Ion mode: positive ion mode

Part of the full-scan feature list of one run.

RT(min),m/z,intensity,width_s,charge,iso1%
2.92,329.855,8.2e3,2,3,52
2.92,537.275,7.9e3,2,2,89
2.93,583.802,2.0e4,2,2,62
2.93,415.568,1.6e4,2,3,73
2.93,591.787,1.6e4,2,2,63
2.93,394.861,1.3e4,2,-,-
2.93,480.744,1.1e4,3,-,-
2.93,494.784,7.6e3,3,-,-
2.93,622.849,6.7e3,2,-,-
2.93,602.779,5.6e3,2,-,-
2.93,634.995,4.8e3,2,3,136
2.93,480.495,1.2e4,3,2,52
2.93,941.004,1.2e4,3,2,109
2.93,603.995,1.1e4,3,3,114
2.93,640.322,8.7e3,3,3,113
2.93,716.376,5.9e3,3,-,-
2.93,545.257,5.5e3,3,2,55
2.93,594.791,5.1e3,3,-,-
2.93,663.341,4.9e3,6,-,-
2.93,576.779,4.9e3,2,-,-
2.94,936.407,2.2e4,2,1,44
2.94,564.317,1.7e4,2,2,107
2.94,419.719,1.6e4,3,2,47
2.94,325.459,1.5e4,2,3,38
2.94,420.576,1.1e4,3,3,67
2.94,562.289,9.6e3,3,-,-
2.94,421.970,7.8e3,2,-,-
2.94,325.791,7.8e3,3,-,-
2.94,422.223,5.7e3,2,-,-
2.94,490.230,5.3e3,3,-,-
2.94,438.694,4.9e3,1,-,-
2.94,664.340,4.7e3,4,-,-
2.94,487.683,1.7e4,2,-,-
2.94,768.905,6.8e3,3,-,-
2.94,650.332,5.2e3,3,2,66
2.94,547.760,5.2e3,3,2,98
2.94,443.868,5.1e3,2,3,82
2.95,495.224,8.2e3,3,3,70
2.95,606.307,7.4e3,3,-,-
2.95,618.821,7.2e3,4,2,86
2.95,621.831,7.2e3,3,2,70
2.95,488.941,5.4e3,3,3,82
2.95,441.765,5.3e3,2,-,-
2.95,485.257,4.9e3,2,-,-
2.95,413.223,4.7e3,2,-,-
2.95,514.802,2.4e4,2,-,-
2.95,605.293,1.8e4,2,-,-
2.95,441.271,1.1e4,2,-,-
2.95,448.211,9.2e3,2,-,-
2.95,371.668,6.5e3,2,-,-
2.95,738.080,5.6e3,2,3,114
2.95,671.811,5.1e3,2,-,-
2.95,842.453,5.0e3,2,-,-
2.95,543.209,4.7e3,3,-,-
2.96,685.997,2.3e4,2,3,120
2.96,499.891,1.2e4,2,3,86
2.96,554.280,9.8e3,2,-,-
2.96,375.424,9.2e3,3,-,-
2.96,524.244,9.0e3,3,-,-
2.96,358.718,8.2e3,3,-,-
2.96,417.242,7.4e3,3,2,40
2.96,554.065,6.8e3,3,-,-
2.96,749.329,5.1e3,2,2,78
2.96,523.007,1.2e4,3,2,76
2.96,697.004,1.1e4,3,3,115
2.96,375.173,1.1e4,2,2,49
2.96,571.331,5.8e3,3,1,54
2.96,769.710,5.3e3,2,3,116
2.97,523.260,1.3e4,3,-,-
2.97,397.193,1.1e4,2,-,-
2.97,466.269,6.2e3,3,2,48
2.97,452.267,6.1e3,3,-,-
2.97,665.349,4.9e3,3,-,-
2.97,543.638,1.7e4,2,3,79
2.97,461.748,1.0e4,2,2,47
2.97,606.840,8.6e3,3,-,-
2.97,396.856,7.4e3,3,-,-
2.97,342.238,7.0e3,5,-,-
2.97,575.045,6.6e3,2,-,-
2.97,272.936,6.0e3,3,-,-
2.97,607.354,5.7e3,3,-,-
2.97,569.308,5.2e3,2,-,-
2.97,766.387,4.9e3,2,-,-
2.97,395.237,4.9e3,3,-,-
2.98,448.543,8.3e3,3,3,74
2.98,574.798,7.2e3,3,2,85
2.98,239.966,5.9e3,4,-,-
2.98,589.051,5.5e3,2,2,95
2.98,507.935,7.1e3,2,-,-
2.98,548.759,5.4e3,3,2,67
2.98,465.248,5.3e3,2,3,67
2.98,516.936,4.9e3,2,-,-
2.99,374.227,9.8e3,3,-,-
2.99,589.309,8.3e3,3,-,-
2.99,634.327,6.3e3,2,-,-
2.99,184.003,5.9e3,18,-,-
2.99,641.636,5.5e3,2,3,102
2.99,459.477,5.5e3,2,-,-
2.99,360.212,5.3e3,5,-,-
2.99,636.339,5.2e3,3,3,57
3.00,851.944,1.4e4,3,2,94
3.00,370.572,1.2e4,3,3,57
3.00,432.749,5.4e3,2,-,-
3.00,257.979,5.1e3,4,-,-
3.00,652.317,2.4e4,2,3,91
3.00,436.752,1.2e4,3,2,58
3.00,623.304,1.1e4,3,3,70
3.00,566.342,9.4e3,3,-,-
3.00,581.318,9.2e3,3,3,110
3.00,710.860,6.8e3,3,1,43
3.00,977.967,6.3e3,3,2,99
3.00,697.846,6.0e3,3,-,-
3.00,307.679,5.5e3,3,-,-
3.00,585.314,5.4e3,1,-,-
3.00,577.339,5.4e3,3,-,-
3.00,574.333,5.2e3,4,-,-
3.01,658.342,1.1e4,3,1,43
3.01,364.226,1.0e4,3,-,-
3.01,572.274,8.8e3,3,2,65
3.01,468.245,5.3e3,2,-,-
3.01,431.249,5.0e3,5,-,-
3.01,625.314,4.8e3,3,-,-
3.01,545.833,4.8e3,2,-,-
3.01,564.830,2.4e4,3,2,63
3.01,748.348,1.6e4,2,2,75
3.01,613.823,9.5e3,3,2,74
3.01,579.917,8.8e3,2,3,70
3.01,454.917,7.8e3,2,3,64
3.01,414.957,7.0e3,3,-,-
3.01,586.810,6.6e3,3,-,-
3.01,583.799,6.0e3,3,-,-
3.01,614.070,5.6e3,3,-,-
3.02,198.941,1.5e4,2,-,-
3.02,120.080,7.0e3,6,-,-
3.02,743.913,2.8e4,2,2,72
3.02,552.609,2.4e4,2,3,76
3.02,828.405,1.0e4,3,2,81
3.02,626.305,9.6e3,3,2,52
3.02,417.872,8.9e3,2,3,80
3.02,414.708,7.8e3,3,-,-
3.02,508.927,7.4e3,3,-,-
3.02,447.246,7.3e3,3,-,-
3.02,676.702,7.1e3,3,3,108
3.02,381.950,6.0e3,2,-,-
3.03,517.749,2.6e4,3,2,53
3.03,507.774,1.9e4,3,2,72
3.03,508.027,1.6e4,3,-,-
3.03,563.535,1.1e4,2,-,-
3.03,563.285,9.2e3,2,2,82
3.03,820.417,7.8e3,3,2,94
3.03,617.326,6.5e3,3,-,-
3.03,662.322,6.5e3,2,2,60
3.03,528.747,6.4e3,3,-,-
3.03,450.273,5.9e3,2,2,49
3.03,498.776,1.9e4,3,2,55
3.03,531.748,1.7e4,3,2,58
3.03,523.302,1.2e4,3,3,73
3.03,996.544,1.1e4,2,-,-
3.03,509.766,9.6e3,3,2,92
3.03,345.502,9.3e3,3,3,64
3.03,783.852,8.9e3,3,2,85
3.03,562.306,7.3e3,2,-,-
3.03,520.759,6.6e3,2,1,51
3.03,869.412,5.9e3,2,-,-
3.03,691.328,5.0e3,4,-,-
3.03,592.763,4.9e3,2,-,-
3.04,488.271,2.2e4,2,-,-
3.04,482.229,1.9e4,3,-,-
3.04,925.510,1.4e4,2,1,43
3.04,509.268,9.5e3,4,3,84
3.04,498.231,8.6e3,2,3,71
3.04,474.246,6.8e3,2,2,60
3.04,763.401,6.7e3,3,2,60
3.04,608.383,6.6e3,2,-,-
3.04,963.448,6.4e3,2,-,-
3.04,769.880,6.2e3,2,-,-
3.04,496.734,5.4e3,3,-,-
3.04,501.944,2.1e4,3,3,98
3.04,463.258,1.3e4,3,2,54
3.04,752.403,1.2e4,3,2,83
3.04,364.631,1.2e4,2,2,35
3.04,482.738,8.6e3,3,-,-
3.04,526.762,8.5e3,4,-,-
3.04,701.677,8.0e3,3,3,102
3.04,526.511,7.1e3,3,2,94
3.04,616.820,7.0e3,3,-,-
3.04,527.319,7.0e3,3,-,-
3.04,620.012,6.4e3,2,3,86
3.04,485.240,4.8e3,2,3,78
3.05,690.304,1.3e4,3,-,-
3.05,605.006,9.6e3,3,-,-
3.05,454.010,9.2e3,2,2,59
3.05,454.263,8.8e3,2,-,-
3.05,605.356,7.8e3,3,-,-
3.05,239.969,6.8e3,1,-,-
3.05,601.826,6.3e3,2,2,83
3.05,514.594,4.9e3,2,3,80
3.05,549.828,8.2e3,2,2,56
3.05,444.733,5.8e3,1,-,-
3.05,635.322,5.0e3,3,1,59
